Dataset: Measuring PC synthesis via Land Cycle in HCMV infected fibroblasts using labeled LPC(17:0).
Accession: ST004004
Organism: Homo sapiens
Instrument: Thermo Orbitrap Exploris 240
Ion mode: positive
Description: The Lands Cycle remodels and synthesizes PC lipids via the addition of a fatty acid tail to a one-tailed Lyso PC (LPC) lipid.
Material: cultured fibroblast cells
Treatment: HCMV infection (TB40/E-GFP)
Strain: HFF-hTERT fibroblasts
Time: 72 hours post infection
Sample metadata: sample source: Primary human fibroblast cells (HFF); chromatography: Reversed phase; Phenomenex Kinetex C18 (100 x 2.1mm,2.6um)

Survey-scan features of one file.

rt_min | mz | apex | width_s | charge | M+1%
2.43 | 590.3172 | 4.3e5 | 40 | - | -
2.43 | 674.5050 | 4.2e5 | 28 | - | -
2.43 | 573.2906 | 3.9e5 | 39 | - | -
2.43 | 499.2173 | 1.2e5 | 31 | - | -
2.44 | 556.2752 | 9.0e4 | 21 | - | -
2.45 | 595.2726 | 1.6e5 | 50 | - | -
2.49 | 733.5504 | 1.0e5 | 22 | - | -
2.56 | 484.2543 | 3.8e5 | 23 | - | -
2.56 | 516.2434 | 1.7e5 | 44 | - | -
2.56 | 274.0943 | 1.6e5 | 35 | - | -
2.62 | 273.0910 | 6.2e5 | 52 | - | -
2.64 | 291.2318 | 1.9e5 | 28 | - | -
2.69 | 732.5469 | 2.3e5 | 25 | - | -
2.69 | 437.1761 | 1.4e5 | 28 | - | -
2.75 | 343.1540 | 1.4e5 | 26 | - | -
2.79 | 365.1360 | 3.3e5 | 19 | 1 | 23
2.79 | 790.5890 | 1.3e5 | 18 | 1 | 48
2.80 | 444.2745 | 2.6e5 | 7 | - | -
2.88 | 237.1849 | 2.5e5 | 30 | - | -
2.91 | 315.1955 | 1.4e5 | 31 | - | -
2.93 | 200.2009 | 2.1e5 | 37 | - | -
3.01 | 332.3312 | 3.1e5 | 44 | - | -
3.05 | 752.5160 | 1.2e5 | 31 | 1 | 45
3.08 | 345.1849 | 3.2e5 | 36 | - | -
3.15 | 259.1540 | 7.3e5 | 28 | 1 | 16
3.15 | 362.2255 | 5.2e5 | 28 | - | -
3.15 | 664.4632 | 1.9e5 | 31 | - | -
3.16 | 463.3460 | 1.3e5 | 11 | - | -
3.20 | 708.4894 | 1.4e5 | 29 | - | -
3.20 | 301.1410 | 1.3e5 | 30 | - | -
3.20 | 448.3270 | 1.0e5 | 12 | 1 | 29
3.20 | 282.2791 | 9.6e4 | 55 | - | -
3.22 | 620.4369 | 2.0e5 | 28 | - | -
3.27 | 462.3426 | 4.6e5 | 24 | - | -
3.27 | 576.4107 | 2.1e5 | 26 | - | -
3.30 | 399.2507 | 7.4e5 | 27 | 1 | 20
3.31 | 318.3003 | 3.0e5 | 39 | - | -
3.31 | 378.2488 | 1.3e5 | 25 | - | -
3.32 | 371.1627 | 1.3e5 | 49 | - | -
3.41 | 443.2040 | 1.2e5 | 30 | - | -
3.42 | 604.3329 | 2.6e5 | 43 | 1 | 40
3.43 | 421.2222 | 1.3e5 | 37 | - | -
3.45 | 374.3630 | 2.1e5 | 45 | - | -
3.45 | 500.2772 | 1.1e5 | 47 | - | -
3.46 | 488.3582 | 9.8e4 | 33 | - | -
3.49 | 532.3844 | 1.4e5 | 31 | - | -
3.85 | 494.3240 | 2.4e5 | 35 | - | -
3.88 | 331.3400 | 6.2e5 | 43 | - | -
3.90 | 365.1934 | 1.3e5 | 4 | - | -
3.91 | 442.1919 | 1.5e5 | 21 | - | -
3.91 | 495.3275 | 1.0e5 | 9 | - | -
3.91 | 329.2111 | 9.7e4 | 25 | - | -
3.91 | 302.3053 | 9.6e4 | 28 | - | -
3.93 | 699.3586 | 2.7e5 | 25 | - | -
3.94 | 363.2277 | 9.1e4 | 9 | - | -
3.96 | 326.3780 | 9.1e4 | 15 | - | -
3.98 | 487.1850 | 1.4e5 | 20 | - | -
3.98 | 402.3580 | 9.9e4 | 10 | - | -
4.00 | 700.3622 | 1.3e5 | 20 | - | -
4.02 | 259.1539 | 9.8e5 | 24 | - | -
4.02 | 462.3061 | 7.9e5 | 23 | - | -
4.02 | 427.2204 | 6.1e5 | 24 | 1 | 15
4.02 | 828.4433 | 5.1e5 | 20 | - | -
4.02 | 506.3591 | 3.2e5 | 21 | - | -
4.02 | 491.3739 | 1.0e5 | 14 | - | -
4.02 | 343.2115 | 1.0e5 | 17 | - | -
4.03 | 716.3851 | 1.3e5 | 8 | - | -
4.03 | 284.3311 | 9.1e4 | 25 | - | -
4.07 | 217.0343 | 7.8e5 | 24 | - | -
4.07 | 213.0757 | 6.0e5 | 23 | 1 | 12
4.07 | 362.2255 | 5.9e5 | 25 | - | -
4.07 | 269.1383 | 4.5e5 | 23 | - | -
4.07 | 288.9219 | 1.8e5 | 140 | - | -
4.08 | 260.1573 | 1.6e5 | 23 | - | -
4.08 | 305.2686 | 1.4e5 | 26 | - | -
4.08 | 608.2271 | 9.5e4 | 25 | - | -
4.10 | 490.3373 | 1.2e6 | 20 | 1 | 27
4.10 | 331.1650 | 1.8e5 | 21 | - | -
4.10 | 502.3369 | 1.6e5 | 16 | - | -
4.10 | 721.3406 | 1.5e5 | 23 | - | -
4.11 | 827.4399 | 1.1e6 | 20 | - | -
4.11 | 829.4458 | 1.5e5 | 18 | - | -
4.11 | 345.2271 | 1.1e5 | 17 | - | -
4.12 | 441.1885 | 5.0e5 | 25 | - | -
4.13 | 286.3104 | 2.3e5 | 22 | - | -
4.14 | 447.2701 | 2.2e5 | 18 | - | -
4.14 | 477.3252 | 9.1e4 | 10 | - | -
4.15 | 274.1002 | 2.1e5 | 20 | - | -
4.15 | 590.4262 | 1.1e5 | 18 | - | -
4.17 | 539.2823 | 1.2e5 | 23 | - | -
4.17 | 547.2600 | 1.1e5 | 20 | - | -
4.17 | 301.2163 | 1.0e5 | 16 | - | -
4.18 | 385.2738 | 3.1e5 | 20 | 1 | 28
4.18 | 476.3216 | 3.0e5 | 18 | - | -
4.18 | 463.3096 | 2.1e5 | 12 | - | -
4.18 | 341.1245 | 1.4e5 | 13 | - | -
4.18 | 357.3558 | 1.1e5 | 12 | - | -
4.20 | 526.2929 | 1.1e6 | 24 | - | -
4.20 | 570.2566 | 1.8e5 | 22 | 1 | 32
4.20 | 517.3005 | 1.6e5 | 21 | 1 | 26
